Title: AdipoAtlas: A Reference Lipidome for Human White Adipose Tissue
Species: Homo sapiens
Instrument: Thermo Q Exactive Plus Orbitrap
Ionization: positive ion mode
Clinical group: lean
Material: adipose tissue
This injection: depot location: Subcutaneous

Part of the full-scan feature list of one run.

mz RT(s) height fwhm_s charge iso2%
360.180 217 1.0e6 14 1 -
119.086 218 6.8e5 18 - -
284.222 221 7.8e5 11 - -
214.084 221 6.0e5 13 - -
102.092 222 3.0e6 98 - -
371.327 223 5.0e5 10 - -
309.206 224 2.4e6 12 1 -
214.084 224 6.4e5 6 - -
349.198 224 5.3e5 12 1 -
155.047 226 2.9e6 11 1 -
433.178 226 6.0e5 12 1 -
200.201 227 5.5e6 10 - -
312.230 227 1.1e6 12 1 -
516.259 227 6.8e5 11 1 -
450.204 227 5.2e5 11 1 29
201.204 228 6.7e5 11 - -
214.084 229 7.3e5 16 - -
301.216 229 5.8e5 16 1 -
484.384 231 5.9e5 17 1 -
455.284 231 7.3e5 11 - -
280.263 232 7.4e5 15 1 -
247.227 232 1.9e6 17 1 -
440.358 232 6.9e5 17 - -
264.253 232 6.7e5 17 1 -
273.221 232 5.3e5 13 1 -
352.306 233 6.8e5 19 - -
308.279 233 1.1e6 17 - -
291.253 233 8.8e5 17 1 -
114.092 234 1.0e6 95 - -
396.332 234 7.7e5 18 1 -
286.238 234 6.1e5 13 1 -
323.222 234 9.6e5 12 1 -
313.143 234 7.5e5 11 1 -
289.216 236 1.0e6 12 1 -
305.211 236 8.5e5 11 1 -
287.277 239 2.4e6 13 1 -
141.000 239 2.9e6 95 - -
269.247 239 1.1e6 12 1 -
214.095 239 7.0e5 17 - -
268.263 240 4.0e6 13 1 2
588.382 240 1.2e6 21 - -
618.068 241 7.9e5 19 3 -
559.367 241 2.0e6 25 - -
588.717 241 1.2e6 23 - -
499.310 242 6.4e5 11 1 -
296.258 242 8.7e5 13 1 -
573.708 243 2.3e6 20 3 -
603.058 243 1.2e6 21 - -
764.495 243 8.8e5 19 - -
251.200 243 5.9e5 11 1 -
223.096 243 1.0e6 8 - -
617.734 243 7.5e5 20 - -
214.084 244 7.6e5 8 - -
603.727 245 5.4e5 16 - -
530.685 245 5.0e5 12 - -
279.149 245 4.9e5 9 - -
559.032 245 2.5e6 23 - -
785.505 245 1.4e6 21 1 -
603.393 245 1.2e6 18 - -
808.020 245 6.4e5 21 1 -
632.744 245 5.0e5 18 - -
742.482 246 1.2e6 20 - -
559.701 246 1.2e6 23 - -
589.052 246 7.4e5 21 - -
638.905 246 4.8e5 18 - -
544.357 247 2.7e6 23 3 -
763.492 247 2.4e6 23 2 -
500.330 247 1.3e6 22 - -
616.390 247 8.5e5 18 - -
720.970 247 6.3e5 15 - -
704.442 247 6.0e5 20 - -
253.143 247 7.9e5 11 - -
742.983 247 4.8e5 16 - -
631.915 248 2.6e6 22 - -
223.096 248 1.1e6 5 1 -
279.150 248 1.0e6 7 - -
121.029 249 1.7e6 6 - -
103.956 249 1.1e6 93 - -
515.675 249 9.4e5 15 - -
610.403 249 8.8e5 19 - -
319.113 249 6.3e5 11 1 -
227.200 249 5.6e5 27 - -
682.931 249 5.0e5 15 2 -
675.439 249 4.9e6 21 2 -
653.426 249 4.6e6 20 2 -
719.465 249 4.4e6 20 2 -
697.452 249 4.3e6 21 2 -
631.413 249 4.1e6 21 - -
146.980 249 3.7e6 7 - -
741.479 249 3.4e6 20 2 -
529.682 249 2.4e6 23 3 -
281.166 249 2.2e6 11 - -
515.006 249 2.1e6 24 3 -
565.876 249 1.6e6 19 - -
786.006 249 1.3e6 23 - -
259.190 249 8.9e5 11 1 -
807.518 249 8.8e5 13 - -
638.403 249 7.3e5 21 - -
342.167 249 6.4e5 11 1 -
485.989 249 5.7e5 6 - -
545.360 249 5.7e5 14 - -
279.232 249 4.8e5 18 - -
500.665 250 1.2e6 21 - -
223.096 250 1.1e6 6 - -
265.143 250 7.5e5 11 - -
676.944 250 5.3e5 20 - -
594.377 250 8.4e5 17 2 -
660.416 250 7.2e5 21 2 -
560.035 250 5.2e5 18 - -
125.986 251 1.3e6 4 - -
632.417 251 1.3e6 17 - -
550.351 251 7.9e5 18 - -
330.264 251 7.4e5 11 1 -
682.429 251 6.7e5 20 - -
468.308 251 5.8e5 13 - -
209.081 251 2.9e6 7 - -
273.185 251 2.6e6 10 1 -
579.293 251 2.4e6 9 1 12
121.029 251 2.1e6 4 1 -
676.443 251 1.5e6 18 1 -
572.364 251 8.9e5 19 1 -
500.999 251 5.7e5 13 - -
609.400 252 3.3e6 21 2 -
167.034 252 1.3e6 11 - -
524.006 252 4.8e5 3 - -
485.655 252 8.0e5 11 - -
587.387 253 2.8e6 20 2 -
565.374 253 2.4e6 18 - -
543.361 253 1.8e6 20 2 -
281.163 253 9.0e5 11 - -
528.338 253 8.1e5 14 1 -
207.093 253 6.6e5 11 - -
205.081 253 5.3e5 8 - -
209.081 253 3.3e6 4 1 -
381.367 253 2.8e6 12 1 -
191.070 253 2.4e6 11 1 -
190.050 253 2.0e6 10 - -
146.980 254 3.5e6 4 - -
279.152 254 6.1e5 4 - -
566.377 254 5.6e5 18 - -
141.000 255 2.5e6 9 - -
521.348 255 1.3e6 19 2 -
214.084 255 8.6e5 7 - -
499.837 255 6.0e5 19 - -
372.311 255 5.0e5 13 - -
226.216 256 5.9e5 13 1 -
214.095 257 8.0e5 25 - -
499.335 258 9.7e5 20 - -
361.222 259 5.4e5 11 1 -
477.322 261 8.3e5 21 - -
399.250 262 1.6e6 11 1 -
286.238 262 7.1e5 11 1 -
214.085 262 6.8e5 11 - -
331.227 264 5.5e5 10 1 -
316.248 266 9.2e5 11 1 -
214.084 266 7.3e5 11 - -
338.230 267 8.8e5 11 1 -
247.227 267 4.0e6 10 1 -
264.253 267 1.2e6 11 1 -
308.279 269 8.7e5 12 - -
114.092 270 1.1e6 50 - -
291.253 270 6.4e5 11 - -
125.986 272 1.4e6 141 - -
214.095 274 6.8e5 17 1 -
330.264 275 1.8e6 11 1 -
494.324 275 1.6e6 16 1 -
352.246 275 1.0e6 11 1 -
542.426 275 6.2e5 20 1 -
498.400 276 7.6e5 19 - -
214.084 276 6.4e5 8 - -
310.238 277 3.1e6 9 - -
283.149 277 1.3e6 11 1 -
130.086 277 6.3e5 11 - -
214.095 279 7.1e5 77 - -
311.241 279 5.8e5 9 - -
107.050 279 5.7e5 9 - -
454.374 279 9.6e5 19 - -
214.084 279 6.6e5 9 - -
102.092 280 3.3e6 47 - -
410.347 280 1.1e6 20 - -
366.321 280 9.7e5 20 1 -
398.326 280 5.5e5 17 - -
322.295 281 6.0e5 23 - -
578.884 281 5.0e5 10 - -
556.369 283 1.3e6 13 2 -
578.382 283 7.4e5 13 1 -
512.343 283 3.3e6 13 - -
534.356 283 2.5e6 12 2 -
214.084 284 7.6e5 10 - -
512.845 286 1.8e6 12 2 -
329.211 286 1.7e6 9 1 -
490.330 287 4.8e6 12 2 -
468.317 288 5.7e6 12 2 -
269.190 288 7.6e5 10 1 -
918.599 288 7.2e5 10 1 -
874.573 288 1.1e6 12 1 14
446.303 289 5.4e6 12 2 -
301.216 289 1.9e6 9 - -
172.115 289 5.4e5 10 - -
424.290 290 3.4e6 12 2 -
